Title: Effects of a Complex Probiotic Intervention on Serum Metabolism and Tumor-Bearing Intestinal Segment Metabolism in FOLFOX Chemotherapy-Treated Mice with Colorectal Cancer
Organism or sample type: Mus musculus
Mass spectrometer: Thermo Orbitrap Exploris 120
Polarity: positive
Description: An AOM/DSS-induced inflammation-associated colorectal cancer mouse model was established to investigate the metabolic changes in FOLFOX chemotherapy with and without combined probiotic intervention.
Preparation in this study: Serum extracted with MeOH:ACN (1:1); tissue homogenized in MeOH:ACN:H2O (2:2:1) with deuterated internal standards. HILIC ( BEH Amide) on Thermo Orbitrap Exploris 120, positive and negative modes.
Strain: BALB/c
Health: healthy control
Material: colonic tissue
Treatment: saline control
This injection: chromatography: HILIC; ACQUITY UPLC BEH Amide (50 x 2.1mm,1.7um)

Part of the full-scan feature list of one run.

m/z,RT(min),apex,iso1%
86.951,0.57,1.3e6,-
848.654,0.57,1.1e6,-
846.636,0.57,9.7e5,-
850.668,0.57,8.4e5,-
844.620,0.57,8.3e5,-
246.144,0.57,7.6e5,-
844.683,0.57,7.3e5,58
153.066,0.57,7.2e5,-
729.592,0.57,5.6e5,-
731.606,0.57,5.4e5,-
332.163,0.57,5.0e5,-
454.389,0.57,4.4e5,-
203.102,0.57,3.3e5,-
570.458,0.57,3.0e5,-
323.105,0.57,1.9e5,-
92.734,0.58,2.7e6,-
520.332,0.58,2.6e6,30
89.843,0.58,2.4e6,-
89.619,0.58,2.1e6,-
85.175,0.58,2.0e6,-
87.064,0.58,1.7e6,-
88.290,0.58,1.6e6,-
800.557,0.58,1.6e6,41
154.086,0.58,1.4e6,-
802.573,0.58,1.4e6,44
824.613,0.58,1.3e6,44
92.845,0.58,1.3e6,-
788.558,0.58,1.2e6,63
770.509,0.58,1.2e6,56
88.066,0.58,9.2e5,-
85.287,0.58,8.7e5,-
92.510,0.58,8.5e5,-
86.061,0.58,8.4e5,-
786.482,0.58,8.1e5,36
92.958,0.58,7.8e5,-
86.285,0.58,7.7e5,-
90.957,0.58,7.5e5,-
872.554,0.58,7.2e5,-
88.401,0.58,7.1e5,-
842.662,0.58,6.3e5,68
86.172,0.58,5.3e5,-
92.621,0.58,4.4e5,-
93.069,0.58,4.3e5,-
453.209,0.58,4.3e5,-
88.177,0.58,4.3e5,-
92.286,0.58,3.8e5,-
86.396,0.58,3.3e5,-
848.555,0.59,2.5e6,52
764.558,0.59,1.6e6,45
762.543,0.59,1.4e6,45
89.731,0.59,1.4e6,-
83.394,0.59,1.3e6,-
89.955,0.59,1.3e6,-
90.290,0.59,9.6e5,-
844.524,0.59,8.7e5,50
812.522,0.59,7.4e5,-
144.065,0.59,7.0e5,-
93.182,0.59,6.9e5,-
846.537,0.59,6.7e5,65
497.235,0.59,5.4e5,-
83.730,0.59,4.5e5,-
93.293,0.59,4.1e5,-
360.362,0.59,3.3e5,-
86.509,0.59,2.1e5,-
83.170,0.60,1.9e6,-
738.544,0.60,1.7e6,45
564.358,0.60,1.4e6,32
828.550,0.60,1.1e6,63
83.618,0.60,9.2e5,-
83.282,0.60,8.7e5,-
85.399,0.60,8.1e5,-
762.480,0.60,6.8e5,36
541.262,0.60,6.1e5,-
83.506,0.60,6.0e5,-
173.092,0.60,5.9e5,-
840.551,0.60,2.9e5,-
88.510,0.60,2.6e5,-
195.644,0.60,2.4e5,-
90.403,0.60,2.4e5,-
86.733,0.60,1.9e5,-
742.574,0.61,2.8e6,51
772.620,0.61,2.6e6,57
820.525,0.61,2.6e6,46
84.286,0.61,2.1e6,-
740.557,0.61,1.1e6,68
80.615,0.61,8.0e5,-
91.054,0.61,6.9e5,-
824.554,0.61,6.4e5,52
184.073,0.61,6.1e5,-
181.097,0.61,6.1e5,-
736.525,0.61,4.8e5,61
585.287,0.61,4.5e5,-
151.061,0.61,4.3e5,-
814.532,0.61,4.0e5,-
609.388,0.61,3.6e5,-
86.729,0.61,3.5e5,-
91.056,0.61,3.4e5,-
90.291,0.61,3.3e5,-
789.523,0.61,3.2e5,-
816.548,0.61,3.0e5,-
88.062,0.61,2.7e5,-
790.535,0.62,2.7e6,43
87.400,0.62,2.4e6,-
774.598,0.62,2.0e6,46
87.177,0.62,1.7e6,-
798.539,0.62,1.6e6,-
730.574,0.62,1.4e6,44
168.065,0.62,1.4e6,11
87.512,0.62,1.2e6,-
722.512,0.62,9.8e5,48
87.288,0.62,9.3e5,-
87.624,0.62,7.7e5,-
800.610,0.62,6.0e5,56
710.512,0.62,5.6e5,29
85.507,0.62,4.0e5,-
338.260,0.62,4.0e5,-
696.495,0.62,3.7e5,-
87.736,0.62,3.7e5,-
826.571,0.62,2.9e5,-
720.494,0.62,2.6e5,-
85.171,0.62,2.2e5,-
83.838,0.62,1.9e5,-
728.557,0.63,3.1e6,37
772.582,0.63,2.0e6,46
85.395,0.63,8.0e5,-
797.528,0.63,6.3e5,-
82.733,0.63,3.6e5,-
699.514,0.63,2.7e5,-
629.314,0.63,2.2e5,-
414.336,0.64,3.4e6,27
703.544,0.64,1.8e6,-
84.397,0.64,1.7e6,-
608.384,0.64,9.2e5,-
150.055,0.64,8.5e5,-
82.957,0.64,8.3e5,-
418.368,0.64,5.9e5,-
778.534,0.64,5.4e5,42
346.310,0.64,3.8e5,-
83.068,0.64,3.6e5,-
394.367,0.64,3.2e5,-
787.507,0.64,2.4e5,-
712.526,0.64,2.1e5,-
84.621,0.66,2.5e6,-
390.336,0.66,2.4e6,27
81.395,0.66,1.8e6,-
392.352,0.66,1.2e6,28
302.305,0.66,1.1e6,17
84.733,0.66,5.1e5,-
416.352,0.66,4.3e5,-
184.056,0.66,4.2e5,-
714.541,0.66,3.7e5,-
84.062,0.66,3.3e5,-
356.352,0.66,3.2e5,-
84.947,0.66,2.9e5,-
82.281,0.66,2.5e5,-
449.345,0.66,2.3e5,-
78.061,0.66,2.2e5,-
256.299,0.67,2.6e6,20
700.527,0.67,2.3e6,46
366.336,0.67,1.9e6,25
652.411,0.67,6.0e5,-
698.511,0.67,5.5e5,-
79.842,0.67,3.3e5,-
429.376,0.67,2.5e5,-
334.176,0.67,2.4e5,-
761.660,0.67,2.2e5,-
318.279,0.68,1.3e6,22
340.320,0.68,1.3e6,27
674.511,0.68,1.2e6,39
184.206,0.68,1.1e6,-
738.505,0.68,6.1e5,46
328.320,0.68,4.3e5,-
309.109,0.68,3.8e5,-
208.154,0.68,3.6e5,-
285.289,0.68,2.0e5,-
719.577,0.69,3.1e6,-
228.268,0.69,3.0e6,14
704.555,0.69,1.3e6,57
676.526,0.69,7.5e5,45
760.512,0.69,7.5e5,34
121.051,0.69,5.3e5,-
314.305,0.69,5.2e5,-
761.678,0.69,3.8e5,-
170.081,0.69,3.3e5,-
262.139,0.69,3.1e5,-
84.508,0.69,2.8e5,-
326.232,0.69,2.5e5,-
678.541,0.69,2.2e5,-
81.171,0.69,2.1e5,-
720.588,0.70,2.9e6,43
742.535,0.70,2.6e6,40
81.395,0.70,2.2e6,-
81.619,0.70,2.2e6,-
97.076,0.70,1.1e6,-
81.731,0.70,9.1e5,-
81.507,0.70,9.1e5,-
728.520,0.70,8.6e5,47
690.542,0.70,8.4e5,56
799.542,0.70,7.0e5,50
99.055,0.70,6.0e5,-
381.263,0.70,4.5e5,-
688.526,0.70,4.1e5,-
696.438,0.70,3.7e5,-
314.341,0.70,3.3e5,-
364.186,0.70,3.1e5,-
269.160,0.70,3.0e5,-
407.240,0.70,2.9e5,-
82.953,0.70,2.6e5,-
707.574,0.70,2.5e5,-
82.729,0.70,2.3e5,-
100.112,0.70,2.2e5,-
80.062,0.70,2.0e5,-
81.842,0.70,1.8e5,-
704.521,0.71,2.4e6,43
716.522,0.71,2.1e6,48
692.558,0.71,1.8e6,48
70.029,0.71,9.5e5,-
428.373,0.71,8.7e5,-
184.133,0.71,8.5e5,-
448.342,0.71,7.5e5,-
78.505,0.71,6.9e5,-
306.118,0.71,6.1e5,-
302.170,0.71,6.0e5,-
690.506,0.71,5.3e5,43
811.666,0.71,4.0e5,56
81.045,0.71,3.4e5,-
714.505,0.71,3.3e5,45
348.326,0.71,3.2e5,-
78.616,0.71,2.9e5,-
323.105,0.71,2.9e5,-
114.091,0.71,2.6e5,-
331.197,0.71,2.5e5,-
557.286,0.71,2.4e5,-
826.596,0.71,2.4e5,-
702.508,0.71,2.4e5,-
731.610,0.71,2.3e5,-
193.145,0.71,2.2e5,-
298.310,0.71,2.1e5,-
778.476,0.71,2.1e5,-
148.039,0.71,1.8e5,-
692.521,0.72,8.3e5,40
113.071,0.72,5.8e5,-
177.066,0.72,3.5e5,-
299.080,0.72,3.3e5,-
163.042,0.72,3.2e5,-
363.253,0.72,2.6e5,-
97.040,0.72,2.5e5,-
162.055,0.72,1.8e5,-
108.055,0.73,2.4e6,6
300.191,0.73,1.3e6,17
678.506,0.73,9.3e5,36
701.560,0.73,9.2e5,-
319.226,0.73,6.1e5,-
169.076,0.73,5.7e5,-
242.113,0.73,3.9e5,-
167.081,0.73,3.2e5,-
482.404,0.73,2.6e5,-
379.248,0.73,2.2e5,-
122.071,0.73,2.1e5,-
361.237,0.73,1.9e5,-
391.284,0.73,1.8e5,-
152.070,0.73,1.8e5,-
358.227,0.74,3.3e6,21
244.190,0.74,2.9e6,15
207.097,0.74,2.6e6,6
337.237,0.74,1.8e6,24
372.274,0.74,7.6e5,-
286.310,0.74,7.4e5,-
426.357,0.74,6.7e5,30
198.185,0.74,6.1e5,-
87.055,0.74,5.0e5,-
266.172,0.74,5.0e5,-
175.086,0.74,4.2e5,-
272.160,0.74,4.0e5,-
180.174,0.74,3.9e5,-
88.050,0.74,3.6e5,-
281.095,0.74,3.5e5,-
345.214,0.74,3.0e5,-
189.087,0.74,2.8e5,-
430.316,0.74,2.2e5,-
78.175,0.74,2.2e5,-
246.133,0.74,2.2e5,-
396.274,0.74,2.2e5,-
511.302,0.74,1.9e5,-
400.305,0.76,2.8e6,24
251.077,0.76,2.1e6,11
88.112,0.76,2.1e6,-
318.300,0.76,1.7e6,-
270.315,0.76,1.4e6,23
398.290,0.76,7.6e5,27
377.230,0.76,6.3e5,-
125.071,0.76,4.5e5,-
393.204,0.76,4.3e5,-
200.128,0.76,3.8e5,-
140.082,0.76,2.9e5,-
301.216,0.76,2.3e5,-
538.519,0.76,2.1e5,-
197.128,0.76,2.1e5,-
296.135,0.76,1.9e5,-
177.087,0.77,1.5e6,-
212.118,0.77,1.0e6,18
166.050,0.77,8.5e5,-
529.530,0.77,5.4e5,38
159.076,0.77,4.3e5,-
289.033,0.77,4.0e5,-
273.059,0.77,2.9e5,-
256.263,0.77,2.7e5,-
167.093,0.77,2.6e5,-
231.058,0.77,2.1e5,-
424.305,0.77,1.8e5,-
248.114,0.78,9.4e5,-
217.118,0.78,8.0e5,-
99.092,0.78,3.3e5,-
291.079,0.78,2.6e5,-
442.317,0.78,2.4e5,-
187.107,0.78,2.1e5,-
444.332,0.79,4.4e5,28
120.065,0.79,2.5e5,-
130.086,0.79,2.2e5,-
401.262,0.79,1.9e5,-
242.284,0.80,2.5e6,18
320.294,0.80,1.9e6,25
282.119,0.80,1.2e6,12
189.066,0.80,6.9e5,-
129.066,0.80,3.0e5,-
218.092,0.80,2.9e5,-
258.279,0.80,2.4e5,-
267.108,0.80,1.8e5,-
232.129,0.81,1.1e6,-
214.118,0.81,7.0e5,-
215.102,0.81,4.6e5,-
660.512,0.81,2.1e5,-
200.237,0.82,1.5e6,15
416.300,0.82,1.1e6,22
440.300,0.82,9.6e5,28
417.225,0.82,6.4e5,23
431.275,0.82,2.9e5,31
116.045,0.82,2.8e5,-
341.211,0.82,2.7e5,-
145.072,0.83,8.5e5,-
344.212,0.83,6.3e5,-
122.081,0.83,5.6e5,-
476.333,0.83,4.6e5,-
433.199,0.83,4.1e5,30
414.285,0.83,4.0e5,-
421.256,0.83,3.8e5,-
248.124,0.83,3.2e5,-
412.269,0.83,3.1e5,-
340.107,0.83,2.3e5,-
359.220,0.83,2.2e5,-
437.230,0.83,2.2e5,-
199.939,0.83,2.0e5,-
199.080,0.84,1.9e6,-
393.225,0.84,1.1e6,-
149.071,0.84,7.4e5,-
215.054,0.84,5.9e5,-
388.269,0.84,5.7e5,21
103.050,0.84,4.4e5,-
73.040,0.84,2.9e5,-
115.050,0.84,2.2e5,-
183.965,0.84,2.2e5,-
391.209,0.84,2.1e5,-
175.082,0.86,1.9e6,-
197.064,0.86,1.6e6,-
213.038,0.86,3.8e5,-
100.076,0.86,2.9e5,-
299.089,0.86,2.8e5,-
191.081,0.87,6.5e5,-
346.331,0.87,4.4e5,-
169.060,0.87,3.9e5,-
317.182,0.87,2.2e5,-
326.088,0.88,9.8e5,15
566.332,0.88,6.9e5,33
409.199,0.88,6.8e5,-
235.119,0.88,6.0e5,-
214.253,0.88,4.1e5,-
394.228,0.88,2.4e5,-
253.093,0.88,2.0e5,-
216.072,0.88,2.0e5,-
785.591,0.89,2.4e6,-
357.278,0.89,6.2e5,-
290.134,0.89,5.1e5,-
331.197,0.89,4.7e5,-
823.548,0.89,4.4e5,-
577.221,0.89,4.1e5,-
410.326,0.89,3.3e5,-
516.233,0.89,3.2e5,-
332.316,0.89,2.9e5,-
260.160,0.89,2.4e5,-
500.259,0.89,2.3e5,-
128.082,0.89,2.3e5,-
561.247,0.89,2.2e5,-
592.231,0.89,2.0e5,-
335.221,0.90,1.5e6,22
317.211,0.90,1.2e6,21
154.097,0.90,6.4e5,-
300.290,0.90,5.7e5,-
282.279,0.90,4.1e5,-
340.130,0.90,3.3e5,-
200.103,0.91,2.3e6,9
